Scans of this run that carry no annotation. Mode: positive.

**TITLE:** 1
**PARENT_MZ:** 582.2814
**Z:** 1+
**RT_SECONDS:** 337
m/e;rel. int.
313.118;0.10
325.118;0.20
335.104;0.11
337.118;0.03
353.113;1.00
355.130;0.02
357.146;0.03
385.139;0.32
409.176;0.33
441.201;0.12
476.181;0.04
494.192;0.29
550.255;0.28
582.281;0.21

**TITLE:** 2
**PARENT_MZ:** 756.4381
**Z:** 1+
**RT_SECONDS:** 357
m/e;rel. int.
81.034;0.04
184.073;0.63
193.123;0.08
267.159;0.47
273.147;0.04
349.215;0.07
367.227;0.21
385.237;0.33
403.247;0.11
441.263;0.09
459.274;1.00
477.285;0.78
491.300;0.14
509.313;0.05

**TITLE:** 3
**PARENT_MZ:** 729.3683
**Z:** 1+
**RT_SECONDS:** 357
m/e;rel. int.
57.087;0.03
117.985;0.03
130.040;0.03
142.032;0.03
146.929;0.04
151.021;0.03
310.260;0.04
425.838;0.04
469.207;0.16
479.795;0.04
499.677;0.04
501.230;0.13
585.277;0.04
729.366;1.00

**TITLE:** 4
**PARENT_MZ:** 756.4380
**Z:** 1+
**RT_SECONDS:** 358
m/e;rel. int.
184.073;0.96
193.123;0.07
267.159;0.48
273.148;0.04
349.219;0.07
367.226;0.26
385.237;0.36
402.494;0.03
403.250;0.10
441.266;0.07
459.274;1.00
477.285;0.88
491.299;0.08
509.312;0.07

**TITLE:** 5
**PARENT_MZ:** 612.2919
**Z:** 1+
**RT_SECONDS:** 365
m/e;rel. int.
146.060;0.13
323.102;0.20
337.118;0.09
351.098;0.51
355.128;0.63
365.115;0.14
383.124;0.95
397.178;0.14
415.150;1.00
457.196;0.23
464.182;0.09
492.178;0.14
510.186;0.13
580.264;0.09

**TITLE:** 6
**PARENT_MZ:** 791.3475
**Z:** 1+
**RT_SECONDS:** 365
m/e;rel. int.
94.961;0.08
150.950;0.08
335.100;0.14
437.133;0.13
462.178;0.10
514.160;0.16
546.186;1.00
578.211;0.29
588.772;0.09
602.249;0.46
634.272;0.38

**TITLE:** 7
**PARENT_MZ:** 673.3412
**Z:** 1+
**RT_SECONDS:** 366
m/e;rel. int.
55.963;0.02
121.940;0.03
191.143;0.03
206.041;0.03
367.171;0.03
413.177;0.19
501.232;0.12
673.341;1.00

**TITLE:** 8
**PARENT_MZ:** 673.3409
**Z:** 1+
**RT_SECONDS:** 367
m/e;rel. int.
59.004;0.02
176.051;0.02
198.130;0.02
204.929;0.02
275.724;0.02
413.178;0.12
501.230;0.13
602.056;0.02
673.340;1.00

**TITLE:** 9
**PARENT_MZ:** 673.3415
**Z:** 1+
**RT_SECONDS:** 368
m/e;rel. int.
132.941;0.01
413.178;0.12
501.229;0.11
510.483;0.02
673.340;1.00

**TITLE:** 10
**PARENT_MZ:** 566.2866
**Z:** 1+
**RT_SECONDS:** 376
m/e;rel. int.
184.073;0.05
297.124;0.06
313.117;0.06
324.979;0.06
325.119;0.20
335.103;0.10
353.113;1.00
385.141;0.24
409.176;0.39
441.201;0.11
460.183;0.05
478.197;0.29
492.404;0.05
534.257;0.25

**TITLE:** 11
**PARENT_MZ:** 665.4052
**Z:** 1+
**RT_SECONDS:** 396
m/e;rel. int.
109.065;0.47
157.102;0.03
165.092;0.08
183.116;0.04
209.154;0.05
221.153;0.31
227.144;0.07
234.160;0.04
312.208;0.03
343.227;0.15
435.289;1.00
477.298;0.07
648.400;0.08
665.410;0.32

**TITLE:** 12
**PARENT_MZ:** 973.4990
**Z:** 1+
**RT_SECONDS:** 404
m/e;rel. int.
117.967;0.04
337.742;0.06
337.776;0.06
417.463;0.05
538.898;0.04
663.277;0.15
713.334;0.11
714.145;0.05
745.946;0.06
973.496;1.00

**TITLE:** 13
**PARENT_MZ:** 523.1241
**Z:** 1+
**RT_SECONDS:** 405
m/e;rel. int.
97.115;0.03
153.054;0.02
157.168;0.02
161.060;0.03
167.070;0.06
192.078;0.04
285.039;0.11
313.034;0.13
315.051;0.03
337.749;0.05
369.061;0.03
493.112;0.03
505.111;0.29
523.123;1.00

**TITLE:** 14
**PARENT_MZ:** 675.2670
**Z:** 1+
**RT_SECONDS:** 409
m/e;rel. int.
235.261;0.08
505.794;0.09
644.253;0.13
651.988;0.08
657.257;0.16
675.265;1.00

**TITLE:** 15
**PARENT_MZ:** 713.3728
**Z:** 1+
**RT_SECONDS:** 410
m/e;rel. int.
82.879;0.03
304.727;0.03
337.306;0.03
337.711;0.03
337.747;0.06
337.783;0.04
383.251;0.03
453.208;0.19
501.232;0.12
713.371;1.00

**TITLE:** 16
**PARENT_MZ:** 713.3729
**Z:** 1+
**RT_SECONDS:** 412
m/e;rel. int.
51.990;0.03
87.882;0.03
90.081;0.03
283.152;0.05
453.210;0.17
500.090;0.03
501.232;0.11
713.371;1.00

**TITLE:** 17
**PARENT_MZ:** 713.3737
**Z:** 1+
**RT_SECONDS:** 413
m/e;rel. int.
82.879;0.03
85.111;0.04
274.727;0.03
291.990;0.04
337.745;0.06
337.781;0.04
453.210;0.13
492.341;0.04
501.227;0.20
630.201;0.04
713.371;1.00

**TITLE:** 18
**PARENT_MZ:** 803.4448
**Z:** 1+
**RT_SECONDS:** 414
m/e;rel. int.
84.081;0.13
129.102;0.22
139.853;0.08
501.230;0.21
543.278;0.14
550.350;0.10
555.224;0.08
561.861;0.08
617.571;0.08
651.146;0.08
729.332;0.16
776.679;0.08
785.401;0.08
803.438;1.00

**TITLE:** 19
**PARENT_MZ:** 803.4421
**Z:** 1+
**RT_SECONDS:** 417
m/e;rel. int.
174.120;0.04
257.724;0.04
456.926;0.04
501.228;0.14
543.277;0.13
641.794;0.04
803.439;1.00

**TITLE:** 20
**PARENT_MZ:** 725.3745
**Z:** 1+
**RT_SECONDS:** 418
m/e;rel. int.
75.059;0.03
140.112;0.03
182.001;0.04
272.197;0.04
316.395;0.03
353.389;0.04
384.036;0.04
465.210;0.12
501.234;0.19
674.771;0.04
725.370;1.00

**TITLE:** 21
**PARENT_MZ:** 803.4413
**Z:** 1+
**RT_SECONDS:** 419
m/e;rel. int.
158.990;0.03
233.772;0.03
353.693;0.03
422.513;0.03
445.006;0.03
501.231;0.15
543.278;0.16
582.475;0.03
795.971;0.04
803.438;1.00

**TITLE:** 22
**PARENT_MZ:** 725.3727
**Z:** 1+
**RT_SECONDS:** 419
m/e;rel. int.
98.855;0.03
181.032;0.04
274.022;0.04
465.210;0.10
499.338;0.05
501.231;0.12
615.460;0.04
725.372;1.00

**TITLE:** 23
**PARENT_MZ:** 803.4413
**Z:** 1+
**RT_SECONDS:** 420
m/e;rel. int.
107.006;0.05
117.126;0.06
275.305;0.08
429.672;0.07
501.229;0.19
543.278;0.11
803.438;1.00

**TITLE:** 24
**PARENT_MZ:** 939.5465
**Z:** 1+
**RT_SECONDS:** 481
m/e;rel. int.
497.184;0.01
524.170;0.04
528.197;0.01
529.205;0.02
553.211;0.02
556.195;0.06
557.201;0.02
569.202;0.04
587.210;0.03
597.199;0.10
601.232;0.03
629.224;0.83
647.234;0.04
661.250;1.00

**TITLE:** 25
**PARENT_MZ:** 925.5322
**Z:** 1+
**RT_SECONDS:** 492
m/e;rel. int.
524.171;0.04
553.212;0.02
556.195;0.04
569.202;0.05
572.187;0.04
587.213;0.03
597.198;0.15
601.230;0.03
603.207;0.02
604.215;0.09
605.225;0.05
615.211;0.03
629.224;1.00
647.234;0.23

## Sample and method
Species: Albizia julibrissin
Instrument: Orbitrap Fusion
Study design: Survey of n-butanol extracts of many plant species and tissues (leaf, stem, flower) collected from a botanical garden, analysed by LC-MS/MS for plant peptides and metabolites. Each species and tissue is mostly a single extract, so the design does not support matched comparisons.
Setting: botanical garden, adult live plants
Material: leaf
Project: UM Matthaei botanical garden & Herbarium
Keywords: Plant peptides
Accession: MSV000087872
